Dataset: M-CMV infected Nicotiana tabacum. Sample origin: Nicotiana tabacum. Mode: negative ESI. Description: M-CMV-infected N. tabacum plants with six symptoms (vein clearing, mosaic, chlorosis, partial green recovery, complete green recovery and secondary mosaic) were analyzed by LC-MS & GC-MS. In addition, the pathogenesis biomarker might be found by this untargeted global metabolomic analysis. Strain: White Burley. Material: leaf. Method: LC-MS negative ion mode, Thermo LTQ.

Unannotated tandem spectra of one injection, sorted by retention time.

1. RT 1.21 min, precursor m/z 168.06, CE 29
mz[123.77]=100
mz[147.83]=69

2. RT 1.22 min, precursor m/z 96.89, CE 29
mz[52.68]=3
mz[96.64]=100

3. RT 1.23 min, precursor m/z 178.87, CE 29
mz[88.80]=6
mz[92.85]=9
mz[118.89]=11
mz[134.66]=100
mz[135.80]=8
mz[142.89]=6
mz[160.88]=18
mz[162.91]=56

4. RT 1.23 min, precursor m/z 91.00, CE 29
mz[59.03]=1
mz[89.10]=1
mz[90.78]=100

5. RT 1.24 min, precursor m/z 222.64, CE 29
mz[177.34]=5
mz[178.60]=100
mz[204.85]=9
mz[209.10]=6
mz[222.88]=15

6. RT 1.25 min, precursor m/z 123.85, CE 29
mz[61.74]=100
mz[78.96]=7
mz[79.68]=68
mz[124.01]=17

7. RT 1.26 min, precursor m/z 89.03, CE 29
mz[87.77]=23
mz[88.76]=100

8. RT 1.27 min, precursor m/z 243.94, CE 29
mz[95.73]=44
mz[117.85]=53
mz[118.87]=7
mz[161.83]=5
mz[164.00]=57
mz[164.94]=6
mz[181.91]=4
mz[197.88]=9
mz[225.82]=100
mz[226.83]=14

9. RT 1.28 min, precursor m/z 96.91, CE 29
mz[52.70]=3
mz[96.76]=100

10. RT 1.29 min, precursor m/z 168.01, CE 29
mz[122.98]=7
mz[123.93]=100
mz[134.85]=4
mz[138.89]=7
mz[140.86]=4
mz[147.89]=65
mz[149.01]=12

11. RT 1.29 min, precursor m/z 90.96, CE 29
mz[71.98]=1
mz[72.91]=1
mz[90.74]=100

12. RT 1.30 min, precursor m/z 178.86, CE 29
mz[88.81]=6
mz[118.89]=7
mz[134.76]=100
mz[142.88]=15
mz[160.85]=34

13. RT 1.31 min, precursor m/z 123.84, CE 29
mz[61.67]=100
mz[79.21]=25
mz[79.81]=44
mz[104.96]=7
mz[123.91]=19

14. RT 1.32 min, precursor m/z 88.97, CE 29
mz[70.88]=1
mz[88.75]=100

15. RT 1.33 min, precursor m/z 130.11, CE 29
mz[84.70]=2
mz[129.95]=100

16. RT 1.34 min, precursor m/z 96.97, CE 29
mz[52.66]=2
mz[96.64]=100

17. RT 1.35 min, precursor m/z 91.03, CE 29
mz[59.94]=1
mz[71.91]=1
mz[76.90]=1
mz[89.10]=2
mz[90.71]=100

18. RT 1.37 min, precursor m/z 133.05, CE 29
mz[114.93]=1
mz[132.95]=100

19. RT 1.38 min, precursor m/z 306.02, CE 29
mz[124.79]=5
mz[132.91]=100
mz[134.07]=12
mz[147.88]=19
mz[154.96]=13
mz[163.70]=7
mz[170.79]=23
mz[178.00]=9
mz[189.92]=9
mz[191.17]=5
mz[198.91]=8
mz[202.02]=21
mz[213.04]=6
mz[214.88]=7
mz[223.45]=17
mz[233.57]=24
mz[245.15]=9
mz[256.90]=15
mz[260.20]=19
mz[261.55]=11
mz[263.05]=86
mz[264.19]=16
mz[272.35]=8
mz[273.27]=9
mz[274.10]=13
mz[274.87]=28
mz[280.91]=73
mz[286.54]=40
mz[287.40]=58
mz[288.20]=73
mz[288.87]=31
mz[291.06]=8
mz[306.26]=59

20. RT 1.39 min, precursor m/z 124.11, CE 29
mz[61.72]=100
mz[79.62]=93
mz[104.66]=5
mz[123.92]=42

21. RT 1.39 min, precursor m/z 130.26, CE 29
mz[129.09]=5
mz[129.97]=100

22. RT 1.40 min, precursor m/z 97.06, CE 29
mz[52.73]=3
mz[96.84]=100

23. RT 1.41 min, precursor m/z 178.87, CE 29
mz[88.60]=9
mz[106.62]=4
mz[118.82]=8
mz[132.92]=45
mz[134.76]=100
mz[142.97]=13
mz[160.87]=28

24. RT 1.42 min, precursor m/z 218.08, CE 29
mz[87.81]=100
mz[145.81]=7

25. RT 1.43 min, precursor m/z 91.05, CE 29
mz[74.98]=100

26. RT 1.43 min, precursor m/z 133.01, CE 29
mz[114.90]=1
mz[132.95]=100

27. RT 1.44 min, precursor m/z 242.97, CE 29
mz[96.79]=7
mz[162.96]=93
mz[170.83]=100
mz[172.01]=4

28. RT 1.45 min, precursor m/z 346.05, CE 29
mz[210.92]=100
mz[212.03]=5

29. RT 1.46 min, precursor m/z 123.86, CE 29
mz[61.61]=100
mz[79.24]=27
mz[79.85]=55
mz[104.88]=6
mz[123.94]=23

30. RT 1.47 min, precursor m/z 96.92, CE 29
mz[52.61]=3
mz[96.67]=100

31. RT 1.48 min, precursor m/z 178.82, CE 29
mz[88.88]=9
mz[112.85]=4
mz[118.75]=6
mz[130.96]=4
mz[132.93]=37
mz[134.76]=100
mz[142.95]=17
mz[161.00]=41

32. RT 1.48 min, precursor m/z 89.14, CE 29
mz[87.79]=24
mz[88.76]=100

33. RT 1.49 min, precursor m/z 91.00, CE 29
mz[89.84]=14
mz[90.74]=100

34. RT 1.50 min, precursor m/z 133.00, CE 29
mz[114.84]=2
mz[132.95]=100

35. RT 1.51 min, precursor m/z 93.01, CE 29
mz[90.05]=1
mz[92.83]=100

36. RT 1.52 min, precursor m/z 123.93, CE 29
mz[61.74]=100
mz[79.64]=84
mz[103.83]=4
mz[104.91]=6
mz[123.78]=19

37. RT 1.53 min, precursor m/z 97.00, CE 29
mz[52.69]=4
mz[96.73]=100

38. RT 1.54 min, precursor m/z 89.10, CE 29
mz[87.82]=30
mz[88.73]=100

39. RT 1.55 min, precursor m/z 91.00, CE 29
mz[70.93]=1
mz[88.91]=1
mz[90.79]=100

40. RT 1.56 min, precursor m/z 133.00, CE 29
mz[114.96]=2
mz[132.91]=100
